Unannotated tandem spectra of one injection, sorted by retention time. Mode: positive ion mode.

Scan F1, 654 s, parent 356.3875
pk 300.3264 1.00
pk 354.4099 0.52
pk 301.3298 0.19
pk 282.3157 0.08
pk 310.3487 0.04
pk 283.3178 0.03

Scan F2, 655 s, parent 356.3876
pk 300.3253 1.00
pk 354.4086 0.28
pk 301.3287 0.16
pk 282.3163 0.08
pk 310.3456 0.02

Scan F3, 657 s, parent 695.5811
pk 695.5782 1.00
pk 312.3050 0.02
pk 693.7257 0.02
pk 693.4739 0.02
pk 109.1084 0.01
pk 410.4451 0.01
pk 159.0851 0.01
pk 249.1210 0.01
pk 692.7850 0.01
pk 429.3098 0.01
pk 693.7684 0.01
pk 321.1366 0.01
pk 424.3688 0.01
pk 475.3339 0.01
pk 190.0890 0.01
pk 239.2400 0.01
pk 575.5074 0.01
pk 319.1255 0.01
pk 351.2268 0.01
pk 218.1351 0.01
pk 354.3901 0.01
pk 329.3706 0.01
pk 692.5205 0.01
pk 300.3304 0.01

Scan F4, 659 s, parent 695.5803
pk 695.5803 1.00
pk 311.2893 0.01
pk 329.3502 0.01
pk 693.4914 0.01
pk 692.6641 0.01
pk 354.3789 0.01
pk 529.3961 0.01
pk 312.2952 0.01
pk 335.2636 0.01
pk 429.4241 0.01
pk 313.3199 0.01
pk 382.3625 0.01
pk 272.2933 0.01
pk 412.3467 0.01
pk 121.0494 0.01
pk 314.3267 0.01

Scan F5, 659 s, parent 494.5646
pk 494.5632 1.00
pk 242.2865 0.09
pk 492.5357 0.07
pk 300.3306 0.06
pk 216.2349 0.05
pk 268.2991 0.05
pk 338.3758 0.05
pk 282.3120 0.04
pk 177.1648 0.04
pk 186.2248 0.04
pk 222.1448 0.04
pk 491.9570 0.03
pk 281.1563 0.03
pk 294.3107 0.03
pk 180.1705 0.03
pk 394.4357 0.03
pk 118.9694 0.03
pk 280.8796 0.03
pk 176.9690 0.03
pk 230.2423 0.03
pk 197.1491 0.03
pk 184.2074 0.03
pk 224.9004 0.03
pk 256.0118 0.03

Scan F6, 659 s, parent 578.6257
pk 300.3242 1.00
pk 270.3137 0.56
pk 576.6459 0.55
pk 326.3768 0.51
pk 324.3577 0.44
pk 268.2992 0.36
pk 239.2368 0.30
pk 267.2737 0.27
pk 340.3947 0.27
pk 282.3175 0.25
pk 295.3031 0.25
pk 296.2961 0.24
pk 270.2760 0.22
pk 301.3308 0.20
pk 352.3898 0.15
pk 265.2455 0.15
pk 240.2726 0.14
pk 284.3342 0.14
pk 323.3188 0.14
pk 109.1014 0.13
pk 562.6312 0.13
pk 323.3427 0.13
pk 325.3768 0.12
pk 272.2944 0.12
pk 343.0984 0.12
pk 328.3528 0.12
pk 283.2976 0.11
pk 338.3736 0.11
pk 354.4012 0.11
pk 296.3315 0.11
pk 123.1270 0.10
pk 259.2438 0.10
pk 540.4056 0.10
pk 174.1824 0.10
pk 220.1137 0.10
pk 387.3756 0.10

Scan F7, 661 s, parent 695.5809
pk 695.5807 1.00
pk 312.2946 0.02
pk 311.3514 0.01
pk 284.3481 0.01
pk 215.1468 0.01
pk 527.3804 0.01
pk 339.1823 0.01
pk 693.4622 0.01
pk 206.1150 0.01
pk 365.1496 0.01
pk 310.3064 0.01
pk 284.2230 0.01
pk 411.3219 0.01

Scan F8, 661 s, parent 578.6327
pk 300.3290 1.00
pk 576.6533 0.85
pk 296.3339 0.66
pk 324.3617 0.50
pk 301.3323 0.46
pk 323.3333 0.45
pk 270.3165 0.43
pk 326.3768 0.42
pk 268.3025 0.40
pk 282.3196 0.37
pk 352.3848 0.33
pk 562.6223 0.33
pk 267.2525 0.31
pk 267.2757 0.31
pk 284.3444 0.27
pk 239.2350 0.27
pk 282.2784 0.27
pk 560.6122 0.22
pk 273.3134 0.21
pk 205.0429 0.20
pk 338.3826 0.20
pk 268.2750 0.19
pk 295.3005 0.19
pk 102.1357 0.18
pk 283.3204 0.16
pk 340.3920 0.16
pk 296.2606 0.16
pk 211.2047 0.15
pk 254.2850 0.14
pk 312.3688 0.14

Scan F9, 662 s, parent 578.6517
pk 300.3290 1.00
pk 576.6567 0.69
pk 296.3369 0.68
pk 326.3777 0.49
pk 270.3163 0.41
pk 282.3126 0.41
pk 239.2403 0.40
pk 268.2566 0.34
pk 268.2928 0.30
pk 562.6302 0.27
pk 267.2635 0.24
pk 295.2954 0.24
pk 312.3187 0.22
pk 353.4054 0.18
pk 205.1655 0.17
pk 208.2104 0.17
pk 352.3976 0.17
pk 326.3411 0.16
pk 216.2337 0.15
pk 322.3429 0.14
pk 560.5931 0.14
pk 354.3711 0.14
pk 223.0970 0.13
pk 302.3022 0.13
pk 450.2179 0.13
pk 170.1542 0.13
pk 256.2970 0.13
pk 296.2482 0.12
pk 521.2452 0.12
pk 282.2890 0.12
pk 284.3527 0.12
pk 408.4582 0.12
pk 213.0431 0.11

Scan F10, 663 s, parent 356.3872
pk 354.4099 1.00
pk 300.3287 0.34
pk 301.3395 0.06
pk 311.3488 0.05
pk 310.3484 0.05
pk 282.3167 0.04
pk 241.2734 0.03
pk 184.2124 0.03
pk 312.3440 0.02
pk 283.3206 0.02
pk 354.3367 0.02
pk 338.3768 0.02

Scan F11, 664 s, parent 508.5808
pk 508.5806 1.00
pk 356.3870 0.11
pk 256.3004 0.02
pk 284.3295 0.02
pk 357.3913 0.02
pk 338.3797 0.01
pk 506.5603 0.01

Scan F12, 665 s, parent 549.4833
pk 549.4837 1.00
pk 296.3311 0.23
pk 267.2685 0.17
pk 284.3348 0.11
pk 534.5982 0.07
pk 356.3919 0.06
pk 272.2962 0.04
pk 300.3218 0.04
pk 338.3727 0.03
pk 242.2845 0.03
pk 547.5992 0.03
pk 298.3476 0.03
pk 270.3185 0.03
pk 547.3306 0.03
pk 530.5560 0.02
pk 326.3808 0.02
pk 313.3475 0.02
pk 268.2590 0.02
pk 486.1410 0.02
pk 111.1072 0.02
pk 124.1281 0.02
pk 340.3897 0.02
pk 285.3315 0.02
pk 123.1163 0.02
pk 298.3089 0.02
pk 380.4210 0.02
pk 449.2599 0.02
pk 285.2819 0.02
pk 324.7447 0.02
pk 357.4081 0.02
pk 294.3059 0.02

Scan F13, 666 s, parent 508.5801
pk 508.5795 1.00
pk 356.3875 0.10
pk 284.3316 0.02
pk 256.3015 0.02
pk 357.3918 0.02
pk 338.3763 0.01
pk 506.5648 0.01
pk 272.2968 0.01
pk 285.3359 0.01

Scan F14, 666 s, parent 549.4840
pk 549.4838 1.00
pk 296.3333 0.16
pk 267.2700 0.14
pk 300.3295 0.05
pk 356.3855 0.05
pk 338.3778 0.04
pk 284.3250 0.04
pk 297.3351 0.03
pk 95.0940 0.03
pk 284.3456 0.03
pk 534.5877 0.03
pk 268.2813 0.02
pk 282.3162 0.02
pk 381.3042 0.02
pk 298.3438 0.02
pk 340.3948 0.02
pk 284.3023 0.02
pk 547.3882 0.02
pk 197.0773 0.02
pk 547.6008 0.01
pk 357.4021 0.01
pk 298.3088 0.01
pk 265.2454 0.01
pk 314.3601 0.01
pk 546.4992 0.01
pk 239.2408 0.01
pk 331.2186 0.01
pk 480.1499 0.01
pk 297.2529 0.01

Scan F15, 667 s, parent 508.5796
pk 508.5795 1.00
pk 356.3888 0.10
pk 357.3904 0.03
pk 256.2993 0.02
pk 284.3316 0.02
pk 338.3779 0.01
pk 506.5621 0.01
pk 257.3035 0.01

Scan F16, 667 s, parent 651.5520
pk 651.5527 1.00
pk 648.7303 0.07
pk 649.7451 0.04
pk 649.4417 0.02
pk 328.3621 0.01
pk 313.2927 0.01
pk 367.2853 0.01
pk 284.3385 0.01
pk 282.3125 0.01
pk 483.3677 0.01
pk 338.3774 0.01
pk 648.6384 0.01
pk 313.3725 0.01
pk 340.3963 0.01
pk 279.1250 0.01
pk 310.3386 0.01
pk 261.1063 0.01
pk 149.1383 0.01
pk 208.1972 0.01
pk 352.4019 0.01
pk 256.0511 0.01
pk 270.3075 0.01
pk 312.2881 0.01
pk 141.1633 0.01
pk 545.2447 0.01
pk 402.2822 0.01
pk 368.2097 0.01
pk 393.2095 0.01
pk 265.1891 0.01
pk 296.3244 0.01
pk 355.2408 0.01
pk 603.4308 0.01
pk 228.2165 0.01

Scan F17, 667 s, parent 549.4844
pk 549.4831 1.00
pk 267.2663 0.17
pk 296.3312 0.16
pk 356.3851 0.07
pk 284.3265 0.06
pk 268.2999 0.04
pk 534.5981 0.03
pk 300.3235 0.03
pk 338.3800 0.03
pk 123.1183 0.02
pk 268.2746 0.02
pk 280.2920 0.02
pk 270.3125 0.02
pk 357.4049 0.02
pk 271.3179 0.02
pk 351.3638 0.02
pk 356.3379 0.01
pk 547.3958 0.01
pk 209.1404 0.01
pk 324.3749 0.01
pk 352.3898 0.01
pk 298.3139 0.01
pk 289.1328 0.01
pk 295.3123 0.01
pk 311.1451 0.01
pk 123.0491 0.01
pk 97.1062 0.01
pk 338.3366 0.01

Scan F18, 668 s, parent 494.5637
pk 494.5635 1.00
pk 338.3775 0.08
pk 300.3250 0.08
pk 284.3408 0.05
pk 128.1481 0.04
pk 435.0131 0.04
pk 442.8224 0.03
pk 270.3315 0.03
pk 242.2867 0.03
pk 195.1004 0.03
pk 243.2961 0.03

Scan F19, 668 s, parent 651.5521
pk 651.5545 1.00
pk 648.7353 0.05
pk 649.7418 0.04
pk 649.4389 0.01
pk 115.1352 0.01
pk 284.2764 0.01
pk 191.1105 0.01
pk 329.2861 0.01
pk 240.2361 0.01
pk 648.6442 0.01
pk 340.3978 0.01
pk 312.2759 0.01

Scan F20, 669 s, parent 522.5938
pk 522.5934 1.00
pk 520.5854 0.07
pk 328.3534 0.07
pk 296.3281 0.04
pk 270.3145 0.04
pk 239.2372 0.03
pk 268.2995 0.02
pk 267.2688 0.02
pk 257.3015 0.02
pk 329.3552 0.02
pk 506.5662 0.02
pk 284.3333 0.02
pk 370.3705 0.02
pk 356.4154 0.02
pk 282.3132 0.02
pk 330.3671 0.01
pk 323.2953 0.01
pk 304.1523 0.01
pk 356.3813 0.01
pk 294.3145 0.01
pk 310.3498 0.01
pk 298.3404 0.01
pk 520.4788 0.01
pk 269.3041 0.01
pk 357.3884 0.01
pk 309.1731 0.01
pk 280.3016 0.01
pk 181.0848 0.01
pk 189.0086 0.01
pk 243.2864 0.01
pk 340.3811 0.01
pk 339.3720 0.01

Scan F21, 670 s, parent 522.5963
pk 522.5953 1.00
pk 268.2986 0.09
pk 328.3574 0.08
pk 270.3129 0.06
pk 296.3276 0.04
pk 520.5790 0.03
pk 506.5577 0.02
pk 239.2313 0.02
pk 284.3244 0.02
pk 519.5707 0.01
pk 300.3226 0.01
pk 282.3084 0.01
pk 240.2463 0.01
pk 370.3709 0.01
pk 271.3175 0.01
pk 338.3893 0.01
pk 370.4034 0.01
pk 267.2661 0.01
pk 281.0401 0.01
pk 272.3070 0.01
pk 165.0871 0.01
pk 356.3966 0.01
pk 457.9638 0.01
pk 141.1741 0.01
pk 282.2876 0.01
pk 216.1177 0.01
pk 366.4086 0.01
pk 109.1027 0.01
pk 176.0071 0.01
pk 462.3712 0.01

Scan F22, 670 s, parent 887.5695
pk 887.5667 1.00
pk 593.2741 0.27
pk 283.0194 0.23
pk 827.5440 0.15
pk 828.5365 0.11
pk 534.2563 0.10
pk 533.2597 0.10
pk 594.2702 0.08
pk 592.2669 0.08
pk 515.2488 0.07
pk 473.2440 0.06
pk 758.5835 0.05
pk 829.5794 0.05
pk 459.2098 0.04
pk 531.2429 0.04
pk 635.2811 0.04
pk 593.2217 0.04
pk 575.2689 0.04
pk 139.1132 0.04
pk 518.2586 0.04
pk 173.1279 0.04
pk 883.7635 0.03
pk 165.1251 0.03
pk 492.2475 0.03
pk 885.5359 0.03
pk 179.1477 0.03
pk 577.2415 0.03
pk 757.6234 0.03
pk 603.5113 0.03
pk 561.2400 0.03
pk 726.7114 0.03
pk 149.0997 0.03
pk 195.0929 0.03
pk 573.3836 0.03

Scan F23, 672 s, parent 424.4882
pk 424.4841 1.00
pk 282.3160 0.10
pk 422.4696 0.06
pk 300.3419 0.04
pk 254.2891 0.04
pk 284.3274 0.03
pk 181.0836 0.03
pk 253.1000 0.03
pk 237.1132 0.03
pk 339.1934 0.03
pk 100.0818 0.03
pk 173.1357 0.03
pk 422.2690 0.03
pk 338.3858 0.03
pk 278.1560 0.03
pk 287.3363 0.03
pk 200.2336 0.02
pk 255.1178 0.02

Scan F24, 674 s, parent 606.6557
pk 606.6534 1.00
pk 323.3300 0.08
pk 296.3298 0.07
pk 267.2663 0.06
pk 604.6523 0.05
pk 352.3957 0.04
pk 284.3374 0.04
pk 340.3929 0.03
pk 591.6575 0.03
pk 590.6535 0.03
pk 282.3141 0.02
pk 298.3106 0.02
pk 239.2303 0.02
pk 326.3782 0.02
pk 310.3439 0.02
pk 97.1106 0.01
pk 324.3636 0.01
pk 354.3578 0.01
pk 95.0910 0.01
pk 219.1046 0.01
pk 285.3362 0.01
pk 299.3114 0.01
pk 356.3863 0.01
pk 268.2733 0.01

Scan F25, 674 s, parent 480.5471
pk 480.5483 1.00
pk 328.3536 0.14
pk 352.3594 0.05
pk 356.3826 0.04
pk 357.3844 0.04
pk 296.3141 0.03
pk 242.0734 0.03
pk 338.3879 0.03
pk 352.2891 0.03
pk 342.3862 0.03
pk 109.1111 0.03
pk 477.2991 0.03
pk 258.2829 0.03
pk 270.2943 0.03
pk 255.0903 0.03
pk 256.3036 0.03
pk 343.1508 0.03
pk 286.2753 0.02

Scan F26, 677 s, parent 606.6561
pk 606.6558 1.00
pk 296.3287 0.10
pk 352.3919 0.08
pk 267.2683 0.06
pk 323.3316 0.05
pk 340.3910 0.04
pk 590.6560 0.04
pk 604.6711 0.03
pk 284.3288 0.03
pk 285.3379 0.02
pk 380.4171 0.02
pk 300.3311 0.02
pk 301.3352 0.02
pk 270.3215 0.02
pk 356.3867 0.02
pk 323.3072 0.02
pk 353.3899 0.02
pk 297.3354 0.01
pk 271.3248 0.01
pk 338.3676 0.01
pk 298.3530 0.01
pk 282.3119 0.01
pk 294.3167 0.01
pk 110.1104 0.01
pk 324.3432 0.01
pk 151.1139 0.01
pk 326.3863 0.01
pk 439.3476 0.01
pk 370.3897 0.01
pk 519.3563 0.01
pk 226.2294 0.01
pk 286.3230 0.01
pk 313.3054 0.01
pk 310.3419 0.01
pk 604.5837 0.01
pk 124.1139 0.01

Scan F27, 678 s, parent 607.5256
pk 607.5267 1.00
pk 296.3289 0.03
pk 352.3937 0.03
pk 323.3283 0.02
pk 284.3315 0.01
pk 267.2666 0.01
pk 604.6448 0.01
pk 354.3709 0.01
pk 590.6545 0.01
pk 605.6604 0.01
pk 591.6639 0.01
pk 605.4163 0.01
pk 439.3396 0.01
pk 324.3322 0.01
pk 268.2740 0.01
pk 297.3352 0.01
pk 282.3183 0.01
pk 310.3073 0.01
pk 328.3573 0.01

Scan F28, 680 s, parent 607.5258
pk 607.5250 1.00
pk 296.3304 0.03
pk 352.3890 0.02
pk 267.2662 0.02
pk 323.3328 0.02
pk 590.6548 0.01
pk 282.3137 0.01
pk 605.6870 0.01
pk 439.3374 0.01
pk 604.6309 0.01
pk 591.6785 0.01
pk 340.3915 0.01
pk 604.6725 0.01
pk 353.3970 0.01

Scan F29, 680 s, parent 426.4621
pk 424.4877 1.00
pk 338.3801 0.34
pk 300.3235 0.32
pk 339.3780 0.14
pk 282.3174 0.13
pk 301.3323 0.12
pk 200.2321 0.10
pk 356.3934 0.09
pk 340.3854 0.09
pk 296.3351 0.08
pk 256.3063 0.07
pk 212.2385 0.05
pk 284.3361 0.05
pk 272.2871 0.05
pk 103.9868 0.04
pk 115.9721 0.04
pk 396.4118 0.04
pk 312.3694 0.04
pk 135.9734 0.04
pk 283.3115 0.04
pk 337.1621 0.04
pk 218.2386 0.03
pk 184.2072 0.03
pk 328.3568 0.03
pk 310.3367 0.03

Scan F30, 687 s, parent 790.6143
pk 722.6288 1.00
pk 184.0758 0.55
pk 723.6321 0.32
pk 420.2636 0.17
pk 185.0757 0.10
pk 724.6430 0.07
pk 125.0070 0.04
pk 722.5452 0.04
pk 421.2560 0.03
pk 146.9872 0.03
pk 146.0259 0.03
pk 467.3166 0.03
pk 788.5338 0.03
pk 176.9890 0.03
pk 422.2690 0.03
pk 162.0132 0.03
pk 506.2615 0.03
pk 138.1405 0.02
pk 432.2927 0.02
pk 588.5599 0.02
pk 723.5593 0.02

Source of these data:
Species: Trachymyrmex septentrionalis
MS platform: impact
Treatment: Trichoderma sp. JKS1921
Extract: dichloromethane-methanol 2:1
Study: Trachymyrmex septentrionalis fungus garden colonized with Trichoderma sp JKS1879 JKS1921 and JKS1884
